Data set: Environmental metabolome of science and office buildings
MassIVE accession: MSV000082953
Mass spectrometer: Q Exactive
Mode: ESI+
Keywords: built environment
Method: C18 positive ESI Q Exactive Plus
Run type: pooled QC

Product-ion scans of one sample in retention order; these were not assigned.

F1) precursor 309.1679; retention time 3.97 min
strong (>30%): 309.1674
medium (5-30%): 99.0440 291.1955 109.0647 81.0699 107.0854 123.0803 121.1011 95.0854 93.0698
weak (<5%): 125.0960 273.1850 291.1596 101.0596 263.1062 71.0491 119.0854 145.1010 135.0802 85.0647 109.1011 149.0960 133.1011 95.0490 111.0804 127.0753 99.0805 163.1115

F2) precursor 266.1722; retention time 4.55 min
strong (>30%): 266.1722
medium (5-30%): 249.1480 209.1170 99.0439 127.1116 205.0858 173.0596 93.0698 231.1376 121.1010 81.0699 95.0855 107.0853 119.0854 123.0803 149.0959 109.0646 85.0647 145.1011 71.0491 163.1117 105.0698 95.0491 111.0804 155.1065 191.1063 109.1010 147.1166

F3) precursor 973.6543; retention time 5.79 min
strong (>30%): 268.2633
medium (5-30%): 371.3265 269.2667
weak (<5%): 372.3299

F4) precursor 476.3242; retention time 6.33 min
strong (>30%): 476.3285 441.2841 81.0698 95.0854 109.1012 125.0959 69.0699 107.0853 83.0854 101.0596 313.2366 121.1010 59.0493 97.1012 93.0698 111.0441
medium (5-30%): 129.0546 295.2268 89.0596 135.1168 57.0701 133.1011 123.1167 97.0647 111.0803 271.1895 71.0492 55.0545

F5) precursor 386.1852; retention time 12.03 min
strong (>30%): 358.1909
medium (5-30%): 359.1938 386.1840
weak (<5%): 90.9764

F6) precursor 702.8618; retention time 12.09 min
strong (>30%): 226.9513 158.9639 90.9765
medium (5-30%): 362.9262
weak (<5%): 430.9131 294.9371 227.9550

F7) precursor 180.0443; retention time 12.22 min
strong (>30%): 116.9718 56.9650 139.9878 97.9913 113.9636
medium (5-30%): 116.0019 111.9683 131.9742 154.9901 139.0177 129.9788 157.9737 72.9371 98.9611 139.9642 148.9616
weak (<5%): 152.9948 70.9418 134.0124 147.0441 171.9779 57.9350 155.9746 56.9425 90.9477 156.9752 140.0683 84.9596
